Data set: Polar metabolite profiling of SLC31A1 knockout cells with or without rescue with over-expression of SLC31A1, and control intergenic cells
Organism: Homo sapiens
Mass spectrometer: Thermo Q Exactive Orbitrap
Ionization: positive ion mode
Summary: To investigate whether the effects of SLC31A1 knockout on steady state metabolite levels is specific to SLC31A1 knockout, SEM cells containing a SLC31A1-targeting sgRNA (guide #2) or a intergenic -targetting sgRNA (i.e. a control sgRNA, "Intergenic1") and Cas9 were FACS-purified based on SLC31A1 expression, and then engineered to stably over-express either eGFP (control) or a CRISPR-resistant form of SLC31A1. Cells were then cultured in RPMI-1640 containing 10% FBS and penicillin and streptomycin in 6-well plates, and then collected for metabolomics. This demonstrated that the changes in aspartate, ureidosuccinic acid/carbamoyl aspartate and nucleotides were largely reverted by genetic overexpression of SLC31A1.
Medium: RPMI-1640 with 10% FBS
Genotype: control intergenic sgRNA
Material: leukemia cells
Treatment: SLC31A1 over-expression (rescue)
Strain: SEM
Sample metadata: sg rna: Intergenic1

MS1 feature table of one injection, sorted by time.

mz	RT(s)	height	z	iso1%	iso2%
183.102	124	9.8e5	-	-	-
311.197	124	9.5e5	-	-	-
330.153	124	9.3e5	-	-	-
250.051	124	9.2e5	-	-	-
463.226	124	8.8e5	-	-	-
196.080	124	8.8e5	-	-	-
332.169	124	8.6e5	-	-	-
589.280	124	7.1e5	-	-	-
288.144	126	3.5e6	-	-	-
369.163	126	3.3e6	-	-	-
317.157	126	3.1e6	-	-	-
274.151	126	2.6e6	-	-	-
343.296	126	2.4e6	-	-	-
399.174	126	2.4e6	-	-	-
315.141	126	2.4e6	-	-	-
349.183	126	2.4e6	-	-	-
274.217	126	2.3e6	-	-	-
431.200	126	2.3e6	-	-	-
309.127	126	2.1e6	-	-	-
347.168	126	1.9e6	-	-	-
379.194	126	1.9e6	-	-	-
140.107	126	1.8e6	-	-	-
465.242	126	1.7e6	-	-	-
367.148	126	1.7e6	-	-	-
485.223	126	1.6e6	-	-	-
264.217	126	1.5e6	-	-	-
355.148	126	1.5e6	-	-	-
487.224	126	1.4e6	-	-	-
302.160	126	1.4e6	-	-	-
212.105	126	1.3e6	-	-	-
158.118	126	1.1e6	-	-	-
520.509	126	1.0e6	-	-	-
155.107	126	9.8e5	-	-	-
337.137	126	9.3e5	-	-	-
453.195	126	8.1e5	-	-	-
277.095	126	8.1e5	-	-	-
193.143	127	3.7e6	-	-	-
201.098	127	3.7e6	-	-	-
190.119	127	2.4e6	-	-	-
389.189	127	2.4e6	-	-	-
505.249	127	1.9e6	-	-	-
158.081	127	1.9e6	-	-	-
301.155	127	1.8e6	-	-	-
198.099	127	1.8e6	-	-	-
325.137	127	1.6e6	-	-	-
170.056	127	1.6e6	-	-	-
265.150	127	1.6e6	-	-	-
473.222	127	1.6e6	-	-	-
387.174	127	1.5e6	-	-	-
115.050	127	1.3e6	-	-	-
441.196	127	1.3e6	-	-	-
322.209	127	1.3e6	-	-	-
421.216	127	1.2e6	-	-	-
499.253	127	8.5e5	-	-	-
181.097	127	7.2e5	-	-	-
369.352	129	1.4e6	-	-	-
114.066	131	3.7e6	-	-	-
283.175	131	3.5e6	-	-	-
302.196	131	3.1e6	-	-	-
113.071	131	3.0e6	-	-	-
271.115	131	2.9e6	-	-	-
210.098	131	2.7e6	-	-	-
241.104	131	2.5e6	-	-	-
142.097	131	2.3e6	-	-	-
109.076	131	2.0e6	-	-	-
371.165	131	2.0e6	-	-	-
138.102	131	2.0e6	-	-	-
241.174	131	1.7e6	-	-	-
139.098	131	1.6e6	-	-	-
154.097	131	1.5e6	-	-	-
155.129	131	1.4e6	-	-	-
155.092	131	1.3e6	-	-	-
263.135	131	1.3e6	-	-	-
157.072	131	1.3e6	-	-	-
407.236	131	1.2e6	-	-	-
285.200	131	1.1e6	-	-	-
71.060	131	1.1e6	-	-	-
156.138	131	8.9e5	-	-	-
270.181	131	8.7e5	-	-	-
94.053	132	1.2e6	-	-	-
124.092	132	1.1e6	-	-	-
124.082	132	1.0e6	-	-	-
166.109	136	3.3e6	-	-	-
123.079	136	2.3e6	-	-	-
125.084	136	1.5e6	-	-	-
149.060	137	3.1e6	-	-	-
261.121	137	2.7e6	-	-	-
313.176	137	2.6e6	-	-	-
306.181	137	2.3e6	-	-	-
477.271	137	2.2e6	-	-	-
99.079	137	1.8e6	-	-	-
97.063	137	1.6e6	-	-	-
100.063	137	9.7e5	-	-	-
99.068	137	6.1e5	-	-	-
96.056	137	6.1e5	-	-	-
423.183	139	3.5e6	-	-	-
294.054	139	3.5e6	-	-	-
382.201	139	3.4e6	1	18	-
169.097	139	3.1e6	-	-	-
401.196	139	2.9e6	-	-	-
118.086	139	2.9e6	-	-	-
198.124	139	2.6e6	-	-	-
225.123	139	2.4e6	-	-	-
261.160	139	2.4e6	-	-	-
380.174	139	2.4e6	-	-	-
393.286	139	2.4e6	-	-	-
147.080	139	2.3e6	-	-	-
311.197	139	2.2e6	-	-	-
422.185	139	2.2e6	-	-	-
285.130	139	2.2e6	-	-	-
253.104	139	2.1e6	-	-	-
505.222	139	2.1e6	1	26	-
280.154	139	2.0e6	-	-	-
168.069	139	1.9e6	-	-	-
357.163	139	1.9e6	-	-	-
222.032	139	1.8e6	-	-	-
241.154	139	1.8e6	-	-	-
318.155	139	1.8e6	-	-	-
144.982	139	1.7e6	-	-	-
186.124	139	1.7e6	-	-	-
172.110	139	1.7e6	-	-	-
154.086	139	1.6e6	-	-	-
245.150	139	1.5e6	-	-	-
237.123	139	1.5e6	-	-	-
155.118	139	1.5e6	-	-	-
104.107	139	1.4e6	-	-	-
309.181	139	1.4e6	-	-	-
410.185	139	1.4e6	-	-	-
350.196	139	1.3e6	-	-	-
300.144	139	1.3e6	-	-	-
157.097	139	1.3e6	-	-	-
238.118	139	1.2e6	-	-	-
143.081	139	1.2e6	-	-	-
811.604	139	1.2e6	-	-	-
232.118	139	1.2e6	-	-	-
174.149	139	1.2e6	-	-	-
389.189	139	1.2e6	-	-	-
166.086	139	1.2e6	-	-	-
349.183	139	1.1e6	-	-	-
146.154	139	1.1e6	-	-	-
280.166	139	1.1e6	-	-	-
183.113	139	1.0e6	-	-	-
735.573	139	9.7e5	-	-	-
153.102	139	9.7e5	-	-	-
149.023	139	9.7e5	-	-	-
305.157	139	9.4e5	-	-	-
227.139	139	9.2e5	-	-	-
199.108	139	8.9e5	-	-	-
189.123	139	8.8e5	-	-	-
255.134	139	8.3e5	-	-	-
132.102	139	8.1e5	-	-	-
392.192	139	8.1e5	-	-	-
213.123	139	7.7e5	-	-	-
165.102	139	7.5e5	-	-	-
303.141	139	7.4e5	-	-	-
211.108	139	7.4e5	-	-	-
158.081	139	7.4e5	-	-	-
431.037	139	7.3e5	-	-	-
246.134	139	7.3e5	-	-	-
331.187	139	7.1e5	-	-	-
506.206	139	6.8e5	-	-	-
196.097	139	6.6e5	-	-	-
335.168	139	6.4e5	-	-	-
196.108	139	6.2e5	-	-	-
178.122	139	6.1e5	-	-	-
184.097	139	6.1e5	-	-	-
775.605	139	6.0e5	-	-	-
243.134	139	6.0e5	-	-	-
783.573	139	6.0e5	-	-	-
140.107	139	5.9e5	-	-	-
404.192	139	5.6e5	-	-	-
224.028	139	5.5e5	-	-	-
123.040	139	5.5e5	-	-	-
180.113	139	5.4e5	-	-	-
772.622	139	5.3e5	-	-	-
184.060	139	5.1e5	-	-	-
185.092	139	5.0e5	-	-	-
179.118	139	4.9e5	-	-	-
128.071	139	4.5e5	-	-	-
168.113	140	2.7e6	-	-	-
152.118	140	2.5e6	-	-	-
315.159	140	2.4e6	-	-	-
139.123	140	1.9e6	-	-	-
88.076	140	1.8e6	-	-	-
154.134	140	1.6e6	-	-	-
123.092	140	1.4e6	-	-	-
102.128	140	1.3e6	-	-	-
142.134	140	1.0e6	-	-	-
181.145	140	9.8e5	-	-	-
197.140	140	9.7e5	-	-	-
182.129	140	9.2e5	-	-	-
172.097	140	9.1e5	-	-	-
171.160	140	8.7e5	-	-	-
158.129	140	8.7e5	-	-	-
173.140	140	8.7e5	-	-	-
421.201	140	7.7e5	-	-	-
137.107	140	7.6e5	-	-	-
191.129	140	6.6e5	-	-	-
72.081	140	6.4e5	-	-	-
116.071	140	6.3e5	-	-	-
144.102	140	4.9e5	-	-	-
108.081	140	4.5e5	-	-	-
148.087	142	9.1e5	-	-	-
391.285	142	8.5e5	-	-	-
758.570	144	3.1e6	-	-	-
810.601	144	2.3e6	-	-	-
734.570	144	2.1e6	-	-	-
86.084	144	1.8e6	-	-	-
784.586	144	1.3e6	1	59	-
774.601	144	1.0e6	-	-	-
813.684	144	1.0e6	1	44	-
813.621	144	7.7e5	-	-	-
524.372	144	7.2e5	-	-	-
836.615	144	7.0e5	-	-	-
747.610	144	7.0e5	-	-	-
402.200	144	7.0e5	-	-	-
835.605	144	6.5e5	-	-	-
774.638	144	6.5e5	-	-	-
815.636	144	6.2e5	-	-	-
466.211	144	6.1e5	-	-	-
806.570	144	5.5e5	-	-	-
769.558	144	5.5e5	-	-	-
185.140	144	5.4e5	-	-	-
84.508	144	4.2e5	-	-	-
724.528	144	4.2e5	-	-	-
405.173	144	3.3e5	-	-	-
167.129	145	3.5e6	-	-	-
111.055	145	3.3e6	-	-	-
109.076	145	3.0e6	-	-	-
155.129	145	2.6e6	-	-	-
180.124	145	2.2e6	-	-	-
154.117	145	1.3e6	-	-	-
196.156	145	1.3e6	-	-	-
752.559	145	8.5e5	-	-	-
718.575	145	6.9e5	-	-	-
221.151	145	6.6e5	-	-	-
745.558	145	5.4e5	-	-	-
707.542	145	5.0e5	-	-	-
770.569	145	4.8e5	-	-	-
744.591	145	4.7e5	-	-	-
790.562	145	4.5e5	-	-	-
179.112	145	4.4e5	-	-	-
169.145	147	2.0e6	-	-	-
137.071	147	1.5e6	-	-	-
212.149	147	8.4e5	-	-	-
195.135	147	3.6e5	-	-	-
97.040	147	3.5e5	-	-	-
195.144	150	3.4e5	-	-	-
85.040	152	2.6e6	-	-	-
173.081	152	1.3e6	-	-	-
85.078	153	1.6e6	-	-	-
208.156	153	7.9e5	-	-	-
172.110	153	6.7e5	-	-	-
314.174	153	6.5e5	-	-	-
237.182	153	5.9e5	-	-	-
115.095	153	5.3e5	-	-	-
194.140	155	3.0e6	-	-	-
127.106	155	2.0e6	-	-	-
206.140	155	1.6e6	-	-	-
179.129	155	1.4e6	-	-	-
148.087	155	1.2e6	-	-	-
243.107	155	1.2e6	-	-	-
70.065	155	8.2e5	-	-	-
85.073	155	8.2e5	-	-	-
233.151	155	7.8e5	-	-	-
167.082	155	6.2e5	-	-	-
124.076	155	5.4e5	-	-	-
139.106	155	4.9e5	-	-	-
113.084	155	3.8e5	-	-	-
435.216	155	3.6e5	-	-	-
85.055	155	3.4e5	-	-	-
258.146	155	3.1e5	-	-	-
242.284	156	2.6e6	-	-	-
235.167	156	4.4e5	-	-	-
323.204	156	3.6e5	-	-	-
252.138	156	3.2e5	-	-	-
124.083	158	8.0e5	-	-	-
125.071	160	3.4e6	-	-	-
127.098	160	2.1e6	-	-	-
86.073	160	9.3e5	-	-	-
273.131	160	8.0e5	-	-	-
124.093	160	4.9e5	-	-	-
80.050	160	4.1e5	-	-	-
73.076	161	3.4e6	-	-	-
114.066	161	2.7e6	-	-	-
86.084	161	1.8e6	-	-	-
138.091	161	6.1e5	-	-	-
302.197	161	4.6e5	-	-	-
116.107	161	4.5e5	-	-	-
103.090	161	3.1e5	-	-	-
189.098	163	3.3e6	-	-	-
221.124	163	2.1e6	-	-	-
168.123	163	2.0e6	-	-	-
127.050	163	1.3e6	-	-	-
219.109	163	9.7e5	-	-	-
391.231	163	6.9e5	-	-	-
279.178	163	6.4e5	-	-	-
102.091	163	5.1e5	-	-	-
89.060	163	4.4e5	-	-	-
155.070	163	3.8e5	-	-	-
154.050	163	3.8e5	-	-	-
103.083	163	3.4e5	-	-	-
74.060	164	2.0e6	-	-	-
144.077	164	1.8e6	-	-	-
166.117	164	6.5e5	-	-	-
98.060	164	4.1e5	-	-	-
101.107	166	3.7e6	-	-	-
129.102	166	2.8e6	-	-	-
102.066	166	2.5e6	-	-	-
145.097	166	2.5e6	-	-	-
131.082	166	2.1e6	-	-	-
116.082	166	2.1e6	-	-	-
89.071	166	2.0e6	-	-	-
141.077	166	1.9e6	-	-	-
144.113	166	1.8e6	-	-	-
156.113	166	1.7e6	-	-	-
172.109	166	1.2e6	-	-	-
117.102	166	1.2e6	-	-	-
199.119	166	1.1e6	-	-	-
180.113	166	8.9e5	-	-	-
115.123	166	8.1e5	-	-	-
143.093	166	6.3e5	-	-	-
132.077	166	5.7e5	-	-	-
160.108	166	5.7e5	-	-	-
173.137	166	5.3e5	-	-	-
253.141	166	5.2e5	-	-	-
203.104	166	4.6e5	-	-	-
154.109	166	4.5e5	-	-	-
127.123	166	4.0e5	-	-	-
327.139	166	3.9e5	-	-	-
214.119	166	3.9e5	-	-	-
284.070	166	3.3e5	-	-	-
258.120	168	4.3e5	-	-	-
207.124	169	1.0e6	-	-	-
123.075	169	9.1e5	-	-	-
210.099	169	8.4e5	-	-	-
212.114	169	7.4e5	-	-	-
250.130	169	7.0e5	-	-	-
205.109	169	7.0e5	-	-	-
225.135	169	6.6e5	-	-	-
239.114	169	4.7e5	-	-	-
383.160	169	4.4e5	-	-	-
194.092	169	4.3e5	-	-	-
236.151	169	4.0e5	-	-	-
213.135	169	4.0e5	-	-	-
273.146	169	4.0e5	-	-	-
191.104	169	3.9e5	-	-	-
112.083	169	3.1e5	-	-	-
155.093	171	3.6e6	-	-	-
169.109	171	2.9e6	-	-	-
156.077	171	2.1e6	-	-	-
166.098	171	1.9e6	-	-	-
183.124	171	1.9e6	-	-	-
220.119	171	1.4e6	-	-	-
224.114	171	1.3e6	-	-	-
206.104	171	1.1e6	-	-	-
182.093	171	1.1e6	-	-	-
211.119	171	1.0e6	-	-	-
168.077	171	1.0e6	-	-	-
195.124	171	9.1e5	-	-	-
238.130	171	9.1e5	-	-	-
222.135	171	9.1e5	-	-	-
210.135	171	8.7e5	-	-	-
150.066	171	8.6e5	-	-	-
180.088	171	8.2e5	-	-	-
236.114	171	8.1e5	-	-	-
171.088	171	7.7e5	-	-	-
247.130	171	6.7e5	-	-	-
235.130	171	6.4e5	-	-	-
187.108	171	6.3e5	-	-	-
186.088	171	5.8e5	-	-	-
227.114	171	5.5e5	-	-	-
209.140	171	5.5e5	-	-	-
200.103	171	5.4e5	-	-	-
226.130	171	5.4e5	-	-	-
222.099	171	5.4e5	-	-	-
110.060	171	5.3e5	-	-	-
199.083	171	5.3e5	-	-	-
181.072	171	5.3e5	-	-	-
220.156	171	5.1e5	-	-	-
245.114	171	5.0e5	-	-	-
174.087	171	4.7e5	-	-	-
224.151	171	4.4e5	-	-	-
215.114	171	4.1e5	-	-	-
221.103	171	4.1e5	-	-	-
259.130	171	3.9e5	-	-	-
166.134	171	3.9e5	-	-	-
221.115	171	3.9e5	-	-	-
161.092	171	3.7e5	-	-	-
173.120	171	3.6e5	-	-	-
261.146	171	3.6e5	-	-	-
187.083	172	2.4e6	-	-	-
261.160	172	1.8e6	-	-	-
172.110	172	1.1e6	-	-	-
157.097	172	1.1e6	-	-	-
146.118	172	1.0e6	-	-	-
313.137	172	9.4e5	-	-	-
229.105	172	9.2e5	-	-	-
159.088	172	8.6e5	-	-	-
189.123	172	7.7e5	-	-	-
